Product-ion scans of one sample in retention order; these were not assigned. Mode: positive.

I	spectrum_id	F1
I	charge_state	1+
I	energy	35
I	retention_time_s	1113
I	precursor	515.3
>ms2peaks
158.1|0.10
175.1|0.43
242.1|0.45
257.1|0.71
271.2|0.10
274.2|0.15
341.3|0.21
367.3|0.09
368.3|0.09
385.3|0.10
480.4|0.49
481.4|0.60
497.4|0.28
498.4|1.00
$$$$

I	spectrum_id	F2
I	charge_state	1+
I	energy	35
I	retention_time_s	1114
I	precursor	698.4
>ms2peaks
395.4|0.02
423.4|0.03
441.3|0.02
524.4|0.02
540.5|0.02
552.4|0.09
570.4|1.00
650.4|0.01
668.4|0.02
680.4|0.09
$$$$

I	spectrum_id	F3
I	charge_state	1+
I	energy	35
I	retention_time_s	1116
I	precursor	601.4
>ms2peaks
204.2|0.16
299.2|0.39
353.3|0.18
370.3|0.48
374.3|0.22
398.2|0.34
410.3|0.16
427.3|0.23
431.3|1.00
437.3|0.30
565.5|0.15
566.5|0.34
582.8|0.19
583.5|0.52
$$$$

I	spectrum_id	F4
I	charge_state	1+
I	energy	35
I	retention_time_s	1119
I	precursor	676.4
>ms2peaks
258.2|0.61
270.1|0.44
276.2|0.45
288.0|0.36
373.2|0.21
389.3|0.63
399.2|0.26
401.2|0.35
484.4|0.18
494.3|0.28
502.4|0.69
512.4|0.50
530.4|0.44
658.5|1.00
$$$$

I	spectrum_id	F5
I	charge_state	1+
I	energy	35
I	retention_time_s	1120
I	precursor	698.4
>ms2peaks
395.3|0.02
423.4|0.03
441.3|0.02
524.4|0.02
540.4|0.02
552.5|0.09
570.4|1.00
650.4|0.01
668.6|0.03
679.6|0.02
680.4|0.08
$$$$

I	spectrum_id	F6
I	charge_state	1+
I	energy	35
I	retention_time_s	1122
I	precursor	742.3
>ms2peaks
277.0|0.16
379.3|0.15
408.2|0.15
413.3|0.19
447.1|0.16
448.3|0.16
466.3|1.00
520.3|0.24
560.3|0.16
578.3|0.16
706.4|0.56
712.4|0.66
723.6|0.49
724.5|0.80
$$$$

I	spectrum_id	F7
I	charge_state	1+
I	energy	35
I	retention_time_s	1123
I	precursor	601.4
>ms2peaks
204.2|0.19
299.2|0.39
353.1|0.25
370.2|0.51
374.3|0.22
398.3|0.33
427.3|0.29
431.5|1.00
437.3|0.28
455.4|0.23
565.6|0.22
566.4|0.35
582.8|0.19
583.5|0.73
$$$$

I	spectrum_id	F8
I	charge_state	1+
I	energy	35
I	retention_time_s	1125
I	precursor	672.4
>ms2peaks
322.2|0.27
333.2|0.15
340.2|0.38
422.3|0.19
439.3|0.41
443.4|0.16
444.4|0.24
461.4|0.21
526.4|0.24
558.4|0.28
637.5|0.16
653.9|0.23
654.6|0.90
655.5|1.00
$$$$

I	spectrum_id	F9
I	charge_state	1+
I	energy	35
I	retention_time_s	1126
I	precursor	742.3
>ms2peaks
379.4|0.18
413.3|0.21
447.2|0.17
448.3|0.17
465.7|0.21
466.3|0.97
485.3|0.18
520.3|0.24
578.4|0.20
705.5|0.19
706.5|0.55
712.6|0.62
723.6|0.54
724.5|1.00
$$$$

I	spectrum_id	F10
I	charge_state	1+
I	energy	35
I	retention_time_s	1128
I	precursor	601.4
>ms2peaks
299.1|0.33
353.3|0.19
356.3|0.16
370.4|0.46
374.2|0.21
398.4|0.34
410.1|0.19
427.4|0.26
431.3|1.00
437.3|0.26
455.3|0.19
566.4|0.30
582.8|0.20
583.4|0.59
$$$$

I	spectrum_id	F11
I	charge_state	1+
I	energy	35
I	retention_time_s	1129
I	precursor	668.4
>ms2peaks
383.3|0.07
409.3|0.26
426.4|0.14
427.3|0.11
437.1|0.11
495.3|0.09
496.4|0.29
522.4|0.10
540.4|0.10
553.4|0.08
623.5|0.18
624.5|1.00
650.0|0.41
650.6|0.75
$$$$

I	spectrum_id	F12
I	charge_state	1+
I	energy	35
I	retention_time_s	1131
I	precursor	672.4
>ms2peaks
305.2|0.14
322.2|0.28
340.2|0.42
422.2|0.24
439.3|0.47
443.4|0.14
444.4|0.20
461.3|0.20
526.4|0.20
558.4|0.27
637.4|0.17
653.5|0.22
654.5|1.00
655.4|0.91
$$$$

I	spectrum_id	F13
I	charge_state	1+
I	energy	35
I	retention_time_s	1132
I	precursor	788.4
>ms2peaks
530.3|0.04
641.3|0.10
642.3|0.04
652.6|1.00
658.5|0.07
659.3|0.37
660.4|0.12
674.5|0.97
690.5|0.04
696.4|0.04
743.5|0.04
744.6|0.06
769.5|0.20
770.5|0.14
$$$$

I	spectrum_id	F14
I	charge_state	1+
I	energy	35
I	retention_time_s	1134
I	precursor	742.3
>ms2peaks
277.0|0.16
413.3|0.17
447.0|0.18
448.3|0.16
466.2|1.00
520.2|0.25
560.2|0.18
578.2|0.18
705.6|0.20
706.5|0.43
707.5|0.16
712.4|0.60
723.5|0.33
724.4|0.93
$$$$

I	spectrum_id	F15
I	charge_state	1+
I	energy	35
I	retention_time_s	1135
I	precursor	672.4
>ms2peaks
322.3|0.35
333.3|0.16
340.2|0.36
422.3|0.22
439.3|0.48
443.3|0.18
444.4|0.22
461.4|0.20
526.4|0.17
558.5|0.25
637.6|0.16
653.7|0.26
654.5|1.00
655.5|0.94
$$$$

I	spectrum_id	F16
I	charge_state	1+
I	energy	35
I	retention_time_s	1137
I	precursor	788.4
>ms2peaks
530.4|0.05
641.3|0.09
642.4|0.04
652.6|1.00
658.5|0.07
659.4|0.39
660.3|0.12
674.5|0.98
690.5|0.05
696.5|0.05
743.7|0.04
744.5|0.05
769.5|0.17
770.5|0.15
$$$$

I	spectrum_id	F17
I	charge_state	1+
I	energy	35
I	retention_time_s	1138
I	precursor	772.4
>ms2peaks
636.5|0.23
652.6|0.15
658.5|1.00
674.6|0.06
736.5|0.03
740.8|0.03
741.7|0.04
750.3|0.08
751.4|0.04
752.3|0.04
753.6|0.14
754.5|0.28
755.2|0.04
762.9|0.04
$$$$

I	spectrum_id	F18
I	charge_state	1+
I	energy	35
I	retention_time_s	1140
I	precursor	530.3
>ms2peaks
191.2|0.09
288.2|0.85
304.3|0.08
334.4|0.07
401.3|0.04
417.3|0.06
486.5|0.10
494.5|0.04
510.5|0.07
511.8|0.22
512.5|1.00
513.4|0.04
520.6|0.05
521.4|0.04
$$$$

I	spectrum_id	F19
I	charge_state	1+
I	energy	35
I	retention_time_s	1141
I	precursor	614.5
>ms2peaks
197.2|0.10
224.2|0.06
242.3|0.06
327.3|0.06
337.3|0.24
338.3|0.05
355.3|0.30
373.4|0.25
440.4|0.21
450.4|0.26
451.5|0.05
468.4|1.00
486.5|0.49
596.5|0.81
$$$$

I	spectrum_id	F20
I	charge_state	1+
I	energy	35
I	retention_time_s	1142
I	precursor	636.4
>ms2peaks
349.4|0.01
377.3|0.01
395.3|0.13
462.4|0.03
490.6|0.01
508.5|1.00
618.6|0.03
$$$$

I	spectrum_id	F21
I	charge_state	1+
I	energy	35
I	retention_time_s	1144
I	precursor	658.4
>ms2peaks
303.2|0.13
304.2|0.08
349.4|0.14
377.4|0.04
416.3|0.56
417.3|0.09
462.4|1.00
490.4|0.08
529.8|0.04
530.5|0.09
614.5|0.15
638.5|0.24
639.6|0.04
640.6|0.11
$$$$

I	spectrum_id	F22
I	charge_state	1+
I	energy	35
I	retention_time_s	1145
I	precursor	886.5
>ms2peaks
495.3|0.02
496.4|0.03
513.5|1.00
514.4|0.22
558.4|0.10
618.3|0.02
628.4|0.03
635.4|0.02
636.4|0.05
653.4|0.03
672.5|0.05
842.5|0.02
867.6|0.02
868.6|0.05
$$$$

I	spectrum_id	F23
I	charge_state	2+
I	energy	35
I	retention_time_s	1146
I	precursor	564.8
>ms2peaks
246.2|0.18
297.2|0.09
354.1|0.13
443.3|0.09
483.2|0.26
513.5|1.00
546.9|0.20
598.2|0.22
616.3|0.12
628.4|0.90
757.6|0.13
814.5|0.31
865.3|0.12
885.6|0.14
$$$$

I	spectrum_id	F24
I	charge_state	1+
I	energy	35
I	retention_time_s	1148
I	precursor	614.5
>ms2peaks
197.2|0.10
242.2|0.06
260.2|0.06
320.2|0.05
327.2|0.06
337.3|0.22
338.3|0.06
355.3|0.31
373.3|0.25
440.4|0.22
450.5|0.26
468.5|1.00
486.4|0.51
596.5|0.81
$$$$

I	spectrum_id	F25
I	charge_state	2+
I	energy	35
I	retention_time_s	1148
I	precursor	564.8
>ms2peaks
246.3|0.16
297.1|0.10
354.1|0.11
443.4|0.11
483.2|0.25
513.5|1.00
547.0|0.27
598.2|0.20
616.3|0.11
628.4|0.87
757.5|0.13
814.5|0.29
865.4|0.12
885.6|0.13
$$$$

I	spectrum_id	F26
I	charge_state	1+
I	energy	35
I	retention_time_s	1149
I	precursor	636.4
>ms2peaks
349.4|0.02
377.3|0.01
395.4|0.12
462.4|0.03
490.4|0.02
508.4|1.00
618.6|0.03
$$$$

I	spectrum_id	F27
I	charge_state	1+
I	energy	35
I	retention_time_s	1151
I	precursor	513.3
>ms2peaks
155.0|0.10
175.2|0.38
268.1|0.39
311.2|0.45
326.2|0.10
338.7|0.19
339.3|0.35
356.3|0.17
453.4|0.36
478.5|0.10
479.4|0.25
494.7|0.09
495.5|0.72
496.4|1.00
$$$$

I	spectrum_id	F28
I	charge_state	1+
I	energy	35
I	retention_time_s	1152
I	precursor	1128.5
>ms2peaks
453.4|0.01
495.6|0.02
496.5|0.02
513.4|1.00
628.5|0.02
999.5|0.06
1093.8|0.01
1110.1|0.06
1110.7|0.75
1111.7|0.04
$$$$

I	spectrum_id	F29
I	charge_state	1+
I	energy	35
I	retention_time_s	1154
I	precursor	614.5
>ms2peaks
197.1|0.10
224.2|0.07
242.2|0.06
260.3|0.06
327.3|0.07
337.3|0.23
355.3|0.33
373.3|0.26
440.4|0.23
450.4|0.28
451.4|0.05
468.5|1.00
486.4|0.49
596.5|0.83
$$$$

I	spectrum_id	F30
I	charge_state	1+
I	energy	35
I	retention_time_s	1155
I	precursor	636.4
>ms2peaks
349.3|0.02
377.3|0.01
395.3|0.12
462.5|0.03
490.4|0.02
508.5|1.00
618.6|0.03
$$$$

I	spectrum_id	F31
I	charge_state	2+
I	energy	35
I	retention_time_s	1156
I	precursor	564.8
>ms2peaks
246.2|0.17
297.2|0.11
354.1|0.12
443.3|0.11
483.1|0.24
513.5|1.00
547.1|0.21
598.2|0.21
616.3|0.11
628.5|0.92
757.5|0.12
814.5|0.28
865.4|0.13
885.6|0.13
$$$$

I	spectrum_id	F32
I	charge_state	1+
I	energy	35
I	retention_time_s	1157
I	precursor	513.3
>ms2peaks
155.1|0.08
175.1|0.33
255.1|0.10
268.1|0.36
311.2|0.39
326.2|0.08
338.5|0.09
339.4|0.41
356.2|0.13
453.3|0.31
478.5|0.10
479.4|0.21
495.3|0.66
496.4|1.00
$$$$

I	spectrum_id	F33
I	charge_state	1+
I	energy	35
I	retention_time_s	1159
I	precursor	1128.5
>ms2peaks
495.4|0.02
496.4|0.02
513.4|1.00
628.6|0.02
999.7|0.05
1092.6|0.01
1093.6|0.01
1110.6|0.79
1111.6|0.03
$$$$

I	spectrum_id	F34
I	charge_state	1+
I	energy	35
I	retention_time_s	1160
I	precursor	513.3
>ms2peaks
155.1|0.10
175.1|0.36
255.1|0.11
268.1|0.39
311.2|0.43
338.5|0.10
339.3|0.45
356.3|0.15
453.4|0.35
478.5|0.10
479.3|0.22
494.8|0.14
495.5|0.72
496.4|1.00
$$$$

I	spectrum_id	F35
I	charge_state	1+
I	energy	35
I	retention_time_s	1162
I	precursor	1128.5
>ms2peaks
495.4|0.02
496.3|0.02
513.4|1.00
628.5|0.02
885.6|0.01
999.6|0.06
1092.6|0.01
1093.6|0.01
1109.5|0.02
1110.6|0.76
1111.6|0.03
$$$$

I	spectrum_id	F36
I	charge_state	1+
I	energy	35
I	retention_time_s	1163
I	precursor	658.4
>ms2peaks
303.2|0.11
304.3|0.08
349.4|0.12
377.2|0.04
416.3|0.52
417.3|0.11
462.5|1.00
490.4|0.09
529.6|0.03
530.5|0.09
614.5|0.14
638.5|0.46
640.0|0.06
640.6|0.10
$$$$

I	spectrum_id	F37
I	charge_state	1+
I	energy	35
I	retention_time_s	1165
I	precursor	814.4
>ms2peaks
495.4|0.01
496.4|0.02
513.4|1.00
628.4|0.04
796.5|0.02
797.6|0.01
$$$$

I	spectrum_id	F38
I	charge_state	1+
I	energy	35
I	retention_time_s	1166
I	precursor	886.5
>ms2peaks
325.3|0.03
496.4|0.03
513.4|1.00
514.4|0.21
558.5|0.18
618.4|0.03
635.4|0.03
636.4|0.07
653.4|0.05
672.5|0.08
740.4|0.02
867.6|0.03
868.5|0.06
869.5|0.02
$$$$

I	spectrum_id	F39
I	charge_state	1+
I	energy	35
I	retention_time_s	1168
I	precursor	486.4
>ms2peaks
147.1|0.09
197.1|0.07
199.2|0.15
225.1|0.02
227.1|0.49
242.1|0.22
243.2|0.04
260.2|1.00
295.2|0.10
340.1|0.06
373.3|0.09
468.4|0.06
469.4|0.02
477.0|0.02
$$$$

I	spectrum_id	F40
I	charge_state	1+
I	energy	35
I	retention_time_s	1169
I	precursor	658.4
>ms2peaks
303.2|0.13
304.3|0.08
349.3|0.12
377.4|0.04
416.3|0.54
417.3|0.11
462.5|1.00
490.4|0.07
530.5|0.10
614.6|0.13
620.5|0.05
638.5|0.74
639.5|0.05
640.4|0.20
$$$$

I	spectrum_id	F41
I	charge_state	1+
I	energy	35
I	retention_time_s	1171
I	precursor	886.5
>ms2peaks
325.2|0.03
496.5|0.03
513.4|1.00
514.5|0.20
558.4|0.21
618.5|0.03
628.5|0.02
635.5|0.04
636.4|0.06
653.4|0.05
672.5|0.08
867.4|0.03
868.5|0.08
869.5|0.03
$$$$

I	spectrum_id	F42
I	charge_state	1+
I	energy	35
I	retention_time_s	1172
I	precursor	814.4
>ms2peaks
453.4|0.01
495.4|0.01
496.3|0.02
513.4|1.00
628.5|0.04
700.5|0.01
795.6|0.01
796.5|0.02
797.6|0.02
$$$$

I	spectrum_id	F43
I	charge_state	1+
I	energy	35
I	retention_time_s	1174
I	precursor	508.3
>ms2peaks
267.3|0.06
282.3|0.01
334.4|0.01
349.3|0.03
380.3|1.00
394.7|0.02
395.4|0.15
464.4|0.02
489.5|0.02
490.4|0.04
491.3|0.02
499.0|0.01
$$$$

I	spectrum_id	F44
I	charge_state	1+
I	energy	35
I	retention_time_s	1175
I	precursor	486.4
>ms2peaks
147.1|0.11
197.2|0.08
199.1|0.18
225.2|0.02
227.1|0.54
242.1|0.26
243.1|0.03
260.2|1.00
295.2|0.12
340.2|0.10
373.2|0.11
467.3|0.02
468.4|0.06
477.0|0.02
$$$$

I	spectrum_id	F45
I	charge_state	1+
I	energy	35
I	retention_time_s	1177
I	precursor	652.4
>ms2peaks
297.3|0.08
365.3|0.06
410.3|0.23
462.4|0.05
478.5|0.58
480.6|0.14
506.4|0.13
511.4|0.14
523.4|0.08
524.4|0.22
608.0|0.09
608.6|0.65
624.5|0.15
634.4|1.00
$$$$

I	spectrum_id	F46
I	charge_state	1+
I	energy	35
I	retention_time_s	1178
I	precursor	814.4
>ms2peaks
453.4|0.01
495.4|0.02
496.5|0.03
513.4|1.00
628.4|0.04
699.5|0.01
795.6|0.02
796.5|0.02
797.5|0.01
$$$$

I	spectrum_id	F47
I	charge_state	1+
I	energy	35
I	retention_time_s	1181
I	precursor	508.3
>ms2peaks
267.1|0.07
349.3|0.03
377.4|0.01
380.3|1.00
395.3|0.21
464.4|0.02
489.6|0.02
490.4|0.04
491.3|0.02
498.2|0.01
$$$$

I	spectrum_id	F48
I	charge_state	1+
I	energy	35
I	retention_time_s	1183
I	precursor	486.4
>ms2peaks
147.1|0.10
197.2|0.08
199.1|0.16
225.2|0.02
227.1|0.52
242.1|0.24
243.2|0.03
260.2|1.00
295.1|0.11
340.1|0.09
373.3|0.11
467.3|0.02
468.5|0.06
469.4|0.02
$$$$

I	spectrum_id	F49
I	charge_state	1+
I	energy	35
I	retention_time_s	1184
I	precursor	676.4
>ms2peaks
240.1|0.19
258.2|0.52
270.0|0.41
276.3|0.41
288.1|0.27
389.3|0.53
399.3|0.19
401.3|0.25
494.3|0.23
502.3|0.62
512.3|0.46
530.3|0.40
657.6|0.20
658.5|1.00
$$$$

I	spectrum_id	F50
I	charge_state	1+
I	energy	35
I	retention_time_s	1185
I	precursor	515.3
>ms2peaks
175.1|0.52
225.2|0.13
242.0|0.42
257.1|0.66
274.3|0.16
340.3|0.11
341.3|0.18
368.3|0.11
454.3|0.12
480.3|0.57
481.3|0.59
496.5|0.31
497.4|0.62
498.4|1.00
$$$$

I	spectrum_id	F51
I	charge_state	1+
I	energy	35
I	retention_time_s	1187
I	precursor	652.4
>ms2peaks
297.2|0.09
365.4|0.05
410.3|0.22
462.4|0.05
478.4|0.52
480.4|0.17
506.4|0.11
511.5|0.16
523.4|0.07
524.5|0.20
607.9|0.05
608.5|0.66
624.5|0.15
634.5|1.00
$$$$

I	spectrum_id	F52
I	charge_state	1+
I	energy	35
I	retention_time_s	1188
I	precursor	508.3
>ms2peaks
267.1|0.07
334.3|0.01
349.3|0.03
377.3|0.02
380.3|1.00
395.3|0.22
464.5|0.02
489.1|0.01
490.3|0.05
491.4|0.02
498.9|0.02
$$$$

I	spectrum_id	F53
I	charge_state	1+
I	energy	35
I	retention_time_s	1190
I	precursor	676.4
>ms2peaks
258.2|0.69
270.1|0.59
276.3|0.53
287.9|0.35
389.3|0.72
399.2|0.31
401.2|0.38
494.2|0.34
502.5|0.69
512.3|0.53
530.3|0.49
640.4|0.23
657.9|0.48
658.6|1.00
$$$$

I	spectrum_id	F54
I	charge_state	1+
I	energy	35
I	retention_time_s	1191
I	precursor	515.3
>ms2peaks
175.1|0.55
242.2|0.44
257.1|0.68
274.3|0.17
340.3|0.13
341.2|0.22
367.3|0.12
368.3|0.11
454.5|0.13
480.4|0.48
481.4|0.55
496.3|0.30
497.4|0.71
498.4|1.00
$$$$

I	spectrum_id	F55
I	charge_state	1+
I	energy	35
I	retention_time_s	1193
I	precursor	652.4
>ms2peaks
297.2|0.07
365.2|0.06
410.2|0.24
411.3|0.04
462.4|0.06
478.4|0.58
480.6|0.14
506.4|0.12
511.4|0.16
523.4|0.07
524.4|0.21
608.5|0.81
624.6|0.14
634.5|1.00
$$$$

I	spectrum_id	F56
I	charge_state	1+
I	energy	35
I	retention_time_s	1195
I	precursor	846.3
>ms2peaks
399.3|0.07
448.2|0.07
482.2|0.08
500.3|0.18
581.3|0.45
599.4|1.00
638.5|0.09
656.3|0.46
695.4|0.08
713.4|0.45
731.5|0.12
810.5|0.09
827.6|0.08
828.5|0.29
$$$$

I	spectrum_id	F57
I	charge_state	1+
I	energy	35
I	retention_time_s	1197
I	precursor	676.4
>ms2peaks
258.2|0.56
270.1|0.39
276.2|0.45
288.1|0.29
389.3|0.60
401.3|0.31
484.4|0.19
494.4|0.26
502.3|0.70
512.3|0.48
530.3|0.44
640.4|0.19
657.6|0.20
658.4|1.00
$$$$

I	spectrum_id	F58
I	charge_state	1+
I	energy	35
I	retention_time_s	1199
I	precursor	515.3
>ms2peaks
175.1|0.52
242.1|0.40
257.2|0.49
274.1|0.11
340.3|0.12
341.2|0.18
367.4|0.11
385.4|0.17
454.3|0.11
480.4|0.44
481.4|0.49
496.3|0.28
497.4|0.68
498.4|1.00
$$$$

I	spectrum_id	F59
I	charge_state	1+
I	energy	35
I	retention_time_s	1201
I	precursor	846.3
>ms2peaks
284.1|0.07
448.3|0.09
482.3|0.08
500.3|0.19
581.4|0.43
599.3|1.00
638.4|0.08
656.4|0.45
695.4|0.08
710.6|0.06
713.4|0.48
731.5|0.14
810.4|0.09
828.5|0.34
$$$$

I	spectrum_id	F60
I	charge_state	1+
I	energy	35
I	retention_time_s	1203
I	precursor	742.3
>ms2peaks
278.2|0.13
379.2|0.14
413.2|0.25
447.2|0.16
448.3|0.16
466.3|1.00
520.4|0.26
560.2|0.22
578.4|0.14
706.4|0.62
707.5|0.14
712.3|0.26
723.5|0.47
724.4|0.90
$$$$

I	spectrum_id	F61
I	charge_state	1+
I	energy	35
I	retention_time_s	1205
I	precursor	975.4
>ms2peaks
476.3|0.11
500.4|0.18
577.4|0.28
581.4|0.40
599.5|1.00
656.4|0.42
695.4|0.11
713.4|0.40
763.5|0.18
810.4|0.13
828.4|0.90
860.5|0.16
939.7|0.11
957.4|0.83
$$$$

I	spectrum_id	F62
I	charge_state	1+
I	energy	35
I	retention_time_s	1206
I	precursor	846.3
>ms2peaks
367.2|0.06
448.4|0.09
482.3|0.06
500.2|0.15
581.3|0.50
599.4|1.00
638.4|0.09
656.4|0.41
695.3|0.10
713.4|0.48
731.5|0.13
810.4|0.09
827.7|0.10
828.4|0.27
$$$$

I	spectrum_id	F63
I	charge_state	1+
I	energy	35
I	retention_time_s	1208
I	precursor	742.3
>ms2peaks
413.2|0.22
429.2|0.15
447.2|0.15
448.3|0.16
466.3|1.00
520.3|0.24
578.3|0.17
694.4|0.17
705.6|0.17
706.4|0.50
707.4|0.14
712.4|0.27
723.5|0.50
724.4|0.92
$$$$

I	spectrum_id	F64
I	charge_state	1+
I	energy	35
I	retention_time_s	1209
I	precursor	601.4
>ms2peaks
299.1|0.32
317.3|0.20
353.1|0.26
370.3|0.47
398.3|0.32
427.3|0.28
431.4|1.00
437.3|0.29
565.7|0.22
566.5|0.29
583.5|0.73
586.2|0.25
590.9|0.27
592.1|0.20
$$$$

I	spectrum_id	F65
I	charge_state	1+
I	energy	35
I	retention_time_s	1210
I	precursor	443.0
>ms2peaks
156.1|0.05
178.0|0.04
200.1|0.33
232.1|0.08
265.0|0.31
266.1|1.00
323.2|0.12
336.1|0.16
373.1|0.05
385.4|0.05
424.2|0.09
425.2|0.28
426.1|0.50
434.0|0.06
$$$$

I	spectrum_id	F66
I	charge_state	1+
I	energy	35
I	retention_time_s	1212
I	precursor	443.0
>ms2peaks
156.1|0.07
200.0|0.37
232.0|0.11
265.0|0.32
266.0|1.00
323.2|0.17
336.2|0.14
373.3|0.05
385.2|0.07
424.3|0.15
425.2|0.27
426.2|0.53
433.3|0.08
434.2|0.08
$$$$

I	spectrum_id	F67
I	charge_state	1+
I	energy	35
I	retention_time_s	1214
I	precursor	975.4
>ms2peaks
500.2|0.18
577.3|0.20
581.5|0.36
599.3|1.00
656.5|0.35
695.5|0.10
713.4|0.45
763.4|0.16
810.4|0.12
828.4|0.77
860.4|0.17
939.5|0.13
957.0|0.19
957.6|0.57
$$$$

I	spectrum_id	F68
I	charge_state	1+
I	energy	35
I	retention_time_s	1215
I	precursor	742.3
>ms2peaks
277.1|0.14
379.4|0.13
413.3|0.22
447.2|0.13
448.2|0.14
466.2|1.00
520.2|0.25
560.3|0.17
578.3|0.14
596.4|0.12
706.5|0.40
712.5|0.15
723.5|0.34
724.5|0.83
$$$$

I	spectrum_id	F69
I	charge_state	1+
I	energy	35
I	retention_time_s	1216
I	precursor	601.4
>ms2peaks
204.2|0.17
299.1|0.33
353.3|0.18
370.3|0.40
374.3|0.22
398.3|0.28
410.2|0.19
427.4|0.20
431.3|1.00
437.4|0.27
566.4|0.27
582.4|0.23
583.5|0.87
592.8|0.18
$$$$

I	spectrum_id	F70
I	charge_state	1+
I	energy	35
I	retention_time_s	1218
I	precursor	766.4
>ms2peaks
403.1|0.32
421.1|0.16
474.0|0.12
502.1|0.23
520.2|0.22
619.3|0.14
636.4|0.26
637.4|0.42
638.4|0.13
652.5|0.11
668.5|0.15
722.3|0.25
747.5|1.00
748.5|0.39
$$$$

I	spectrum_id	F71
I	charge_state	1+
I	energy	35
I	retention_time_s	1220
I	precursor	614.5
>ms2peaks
197.2|0.10
224.3|0.05
227.1|0.05
242.3|0.06
260.4|0.05
327.3|0.06
337.3|0.22
355.4|0.30
373.3|0.22
440.4|0.21
450.4|0.25
468.4|1.00
486.4|0.49
596.5|0.78
$$$$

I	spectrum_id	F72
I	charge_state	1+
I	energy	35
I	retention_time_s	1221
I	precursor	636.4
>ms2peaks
349.4|0.02
377.4|0.01
395.3|0.13
462.5|0.04
490.4|0.02
508.5|1.00
618.5|0.04
$$$$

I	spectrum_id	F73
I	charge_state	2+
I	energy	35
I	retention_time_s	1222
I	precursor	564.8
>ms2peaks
246.1|0.18
354.1|0.11
443.3|0.12
483.2|0.26
513.4|1.00
546.7|0.25
547.5|0.12
598.2|0.23
616.3|0.14
628.5|0.90
757.5|0.12
814.5|0.29
865.4|0.12
885.6|0.15
$$$$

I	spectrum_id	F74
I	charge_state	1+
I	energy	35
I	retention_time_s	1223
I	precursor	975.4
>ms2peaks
500.3|0.20
577.4|0.31
580.8|0.14
581.4|0.43
598.9|0.34
599.6|0.93
656.4|0.48
713.4|0.52
763.5|0.19
810.4|0.17
828.4|1.00
860.5|0.21
939.4|0.18
957.5|0.83
$$$$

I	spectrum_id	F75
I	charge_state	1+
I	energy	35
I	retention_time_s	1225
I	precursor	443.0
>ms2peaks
156.1|0.05
200.1|0.39
232.0|0.12
265.1|0.30
266.1|1.00
323.0|0.17
336.1|0.12
385.1|0.05
407.3|0.05
424.2|0.12
425.2|0.27
426.2|0.45
433.6|0.06
434.4|0.05
$$$$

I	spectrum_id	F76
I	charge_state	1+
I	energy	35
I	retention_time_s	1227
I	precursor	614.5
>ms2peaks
197.2|0.10
224.2|0.06
227.0|0.05
242.2|0.07
327.4|0.06
337.3|0.24
338.3|0.06
355.3|0.34
373.4|0.25
440.4|0.22
450.4|0.26
468.4|1.00
486.4|0.51
596.5|0.83
$$$$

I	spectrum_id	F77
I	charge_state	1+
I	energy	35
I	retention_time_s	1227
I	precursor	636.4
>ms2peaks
349.4|0.02
377.4|0.01
395.3|0.12
462.4|0.04
490.3|0.02
508.4|1.00
618.6|0.04
$$$$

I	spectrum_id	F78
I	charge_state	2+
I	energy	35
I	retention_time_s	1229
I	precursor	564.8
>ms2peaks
246.2|0.18
297.0|0.12
354.1|0.12
443.3|0.13
483.2|0.25
513.4|1.00
546.4|0.14
547.2|0.28
598.2|0.23
628.4|0.89
757.5|0.11
814.6|0.30
865.5|0.10
885.6|0.14
$$$$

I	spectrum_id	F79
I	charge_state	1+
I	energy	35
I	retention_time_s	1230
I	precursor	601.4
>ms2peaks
204.2|0.19
299.1|0.33
353.3|0.18
370.3|0.40
398.2|0.31
427.2|0.24
431.3|1.00
437.3|0.25
565.8|0.17
566.5|0.26
582.8|0.20
583.5|0.62
586.4|0.22
591.0|0.20
$$$$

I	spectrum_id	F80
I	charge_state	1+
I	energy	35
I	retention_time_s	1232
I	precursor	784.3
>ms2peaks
422.2|0.34
440.1|0.17
521.1|0.30
539.1|0.27
650.0|0.22
650.7|0.30
655.3|0.18
690.9|0.23
734.4|0.24
743.3|0.37
748.3|0.16
754.0|0.19
765.5|0.32
766.4|1.00
$$$$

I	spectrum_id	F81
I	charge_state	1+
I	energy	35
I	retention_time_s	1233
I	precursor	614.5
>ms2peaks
197.1|0.10
224.2|0.06
242.1|0.06
260.2|0.06
327.3|0.05
337.3|0.23
338.4|0.05
355.4|0.30
373.4|0.23
440.5|0.22
450.4|0.27
468.4|1.00
486.4|0.50
596.5|0.75
$$$$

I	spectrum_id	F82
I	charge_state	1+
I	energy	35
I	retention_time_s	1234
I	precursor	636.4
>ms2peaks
349.3|0.02
377.4|0.01
395.3|0.12
462.4|0.04
490.4|0.02
508.5|1.00
618.5|0.04
$$$$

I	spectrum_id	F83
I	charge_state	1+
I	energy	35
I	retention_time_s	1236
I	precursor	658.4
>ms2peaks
303.2|0.09
304.3|0.07
349.3|0.10
377.3|0.03
416.3|0.46
417.4|0.10
462.4|0.85
490.4|0.07
530.4|0.10
614.6|0.16
620.5|0.05
638.5|1.00
639.5|0.05
640.5|0.22
$$$$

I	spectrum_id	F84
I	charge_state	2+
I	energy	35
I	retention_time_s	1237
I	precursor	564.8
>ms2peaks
246.2|0.17
297.1|0.11
354.1|0.12
443.3|0.09
483.2|0.25
513.4|1.00
547.0|0.34
598.2|0.23
616.3|0.10
628.4|0.90
757.5|0.11
814.5|0.27
865.3|0.13
885.6|0.13
$$$$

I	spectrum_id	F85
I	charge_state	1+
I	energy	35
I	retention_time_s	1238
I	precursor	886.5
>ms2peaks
325.2|0.09
513.4|1.00
514.4|0.21
540.4|0.05
558.4|0.49
618.4|0.08
635.4|0.08
636.4|0.18
653.4|0.14
672.6|0.21
842.5|0.08
867.5|0.05
868.6|0.14
869.6|0.06
$$$$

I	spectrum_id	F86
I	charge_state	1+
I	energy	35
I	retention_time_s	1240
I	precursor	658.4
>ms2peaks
303.2|0.11
304.2|0.07
349.3|0.13
377.4|0.03
416.3|0.49
417.3|0.11
462.4|1.00
490.4|0.07
530.5|0.11
614.5|0.16
620.5|0.05
638.5|0.99
639.7|0.10
640.5|0.21
$$$$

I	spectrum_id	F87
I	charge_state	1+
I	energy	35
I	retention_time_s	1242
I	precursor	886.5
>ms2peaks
325.2|0.07
513.4|1.00
514.4|0.23
540.4|0.05
558.5|0.54
618.4|0.09
635.4|0.09
636.4|0.20
653.4|0.16
672.5|0.23
842.6|0.07
867.5|0.05
868.6|0.14
869.6|0.06
$$$$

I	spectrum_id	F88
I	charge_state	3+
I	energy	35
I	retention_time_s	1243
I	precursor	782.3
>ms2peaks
649.6|1.00
660.3|0.43
666.4|0.13
690.0|0.86
710.6|0.28
726.5|0.18
742.3|0.79
746.2|0.14
752.8|0.46
758.9|0.14
764.3|0.26
765.3|0.14
771.0|0.12
805.5|0.18
$$$$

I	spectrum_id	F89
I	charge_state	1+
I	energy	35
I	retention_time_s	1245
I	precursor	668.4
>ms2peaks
381.3|0.06
409.3|0.28
426.3|0.12
427.3|0.10
437.1|0.11
495.5|0.10
496.4|0.28
522.3|0.10
539.4|0.07
540.3|0.07
623.4|0.21
624.5|1.00
649.7|0.24
650.6|0.88
$$$$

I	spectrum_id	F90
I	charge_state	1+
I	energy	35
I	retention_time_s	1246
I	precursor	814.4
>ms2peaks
495.6|0.01
496.5|0.02
513.4|1.00
628.5|0.03
699.7|0.01
700.5|0.03
778.5|0.01
792.6|0.01
795.7|0.04
796.6|0.03
797.5|0.02
$$$$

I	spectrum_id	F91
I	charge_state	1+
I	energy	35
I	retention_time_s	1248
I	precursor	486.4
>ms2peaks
147.1|0.10
197.1|0.06
199.1|0.15
225.2|0.02
227.0|0.49
242.2|0.23
243.2|0.03
260.2|1.00
295.3|0.09
340.1|0.09
373.4|0.08
467.4|0.02
468.3|0.07
469.2|0.07
$$$$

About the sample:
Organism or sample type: Homo sapiens
Mass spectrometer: Thermo LTQ XL
Fraction: gel slice J
Material: sweat
Method: gel loaded with 2ug_Protein
Treatment: exercise on treadmill
Run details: chromatography: Reversed phase; Easy-Spray PepMap 50µm x 150µm, 100Å, 2µm
Data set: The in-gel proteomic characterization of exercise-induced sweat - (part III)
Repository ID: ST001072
